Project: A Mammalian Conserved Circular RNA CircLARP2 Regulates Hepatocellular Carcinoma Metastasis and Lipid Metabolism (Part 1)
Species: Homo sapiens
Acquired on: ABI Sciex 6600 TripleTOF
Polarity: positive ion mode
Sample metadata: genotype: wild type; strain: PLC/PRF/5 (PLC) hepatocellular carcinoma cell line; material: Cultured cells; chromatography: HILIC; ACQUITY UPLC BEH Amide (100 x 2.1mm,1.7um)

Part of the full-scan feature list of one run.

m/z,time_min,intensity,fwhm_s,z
192.161,1.04,5.6e3,7,-
223.142,1.04,4.7e3,3,-
135.083,1.04,3.6e3,8,-
277.102,1.04,2.8e3,15,-
201.158,1.05,9.4e3,9,-
432.282,1.05,7.6e3,4,-
426.351,1.05,2.3e3,21,-
258.277,1.06,1.2e4,30,-
285.097,1.06,6.6e3,10,-
334.290,1.06,4.0e3,7,-
286.312,1.07,5.7e3,5,-
328.206,1.07,5.0e3,13,-
219.175,1.07,2.7e3,3,-
536.160,1.07,2.7e3,23,-
182.091,1.07,2.4e3,13,-
223.138,1.07,2.4e3,4,-
114.090,1.07,2.4e3,13,-
372.228,1.07,2.3e3,9,-
102.054,1.09,1.7e4,11,1
60.044,1.09,6.5e3,13,-
248.248,1.09,3.0e3,15,-
125.071,1.10,3.5e3,5,-
219.214,1.10,2.9e3,14,-
261.129,1.11,1.3e4,15,1
233.173,1.11,4.5e3,11,-
354.335,1.11,4.5e3,8,1
133.085,1.12,1.2e4,21,-
402.391,1.12,2.8e3,3,1
82.052,1.13,6.6e3,12,-
145.076,1.13,4.8e3,15,-
400.375,1.13,3.8e3,7,1
139.111,1.13,3.6e3,7,-
110.071,1.13,2.4e3,11,-
329.312,1.13,2.4e3,8,-
301.206,1.14,4.6e3,6,-
398.435,1.14,2.4e3,5,-
356.065,1.15,7.6e3,41,-
81.044,1.15,3.8e3,13,-
485.501,1.15,3.1e3,7,-
404.336,1.15,3.0e3,6,-
744.587,1.15,2.6e3,11,-
259.281,1.15,2.5e3,7,-
191.082,1.15,2.2e3,9,-
285.178,1.16,3.5e3,8,-
260.114,1.16,3.1e3,6,-
357.059,1.16,2.6e3,5,-
306.163,1.16,2.2e3,7,-
131.090,1.18,7.7e3,5,-
115.049,1.18,3.7e3,9,-
83.059,1.18,3.5e3,30,-
374.361,1.19,1.6e4,12,-
184.072,1.19,4.9e3,35,-
207.124,1.19,3.4e3,7,-
324.288,1.19,2.2e3,5,-
98.023,1.20,2.3e3,9,-
418.388,1.21,4.1e3,3,-
170.070,1.21,3.8e3,14,-
136.060,1.21,2.4e3,18,-
305.155,1.22,1.4e4,17,-
328.202,1.22,8.7e3,9,-
326.374,1.22,2.4e3,6,-
288.288,1.23,1.8e4,6,1
301.370,1.23,4.4e3,9,-
125.069,1.23,4.3e3,6,-
242.281,1.23,2.8e3,19,-
120.043,1.23,2.3e3,5,-
345.233,1.24,9.3e3,4,1
148.038,1.24,7.9e3,87,-
762.581,1.24,3.2e3,5,-
260.110,1.25,5.5e3,12,-
296.257,1.25,5.0e3,6,-
357.064,1.25,3.6e3,6,-
321.128,1.25,2.6e3,22,-
273.426,1.26,1.5e4,8,-
415.249,1.26,4.5e3,11,-
288.254,1.26,3.7e3,5,-
205.083,1.26,3.5e3,7,-
81.036,1.26,3.2e3,5,-
372.344,1.26,2.5e3,13,-
256.263,1.27,1.6e4,8,-
131.090,1.27,1.0e4,6,-
81.032,1.27,4.8e3,14,-
108.055,1.27,3.6e3,13,-
375.361,1.27,3.6e3,6,-
257.263,1.27,2.9e3,3,-
233.170,1.28,7.7e3,8,-
296.252,1.28,6.7e3,8,1
675.540,1.28,3.1e3,24,-
242.285,1.28,2.2e3,8,-
390.355,1.29,7.3e3,8,1
231.252,1.29,4.7e3,6,-
393.204,1.29,2.7e3,3,-
279.096,1.29,2.3e3,3,-
317.286,1.29,2.3e3,6,-
339.343,1.31,7.4e3,75,-
746.567,1.31,3.4e3,26,-
89.070,1.31,3.3e3,13,-
260.261,1.31,2.5e3,4,-
284.331,1.31,2.4e3,8,-
389.253,1.32,6.7e3,12,-
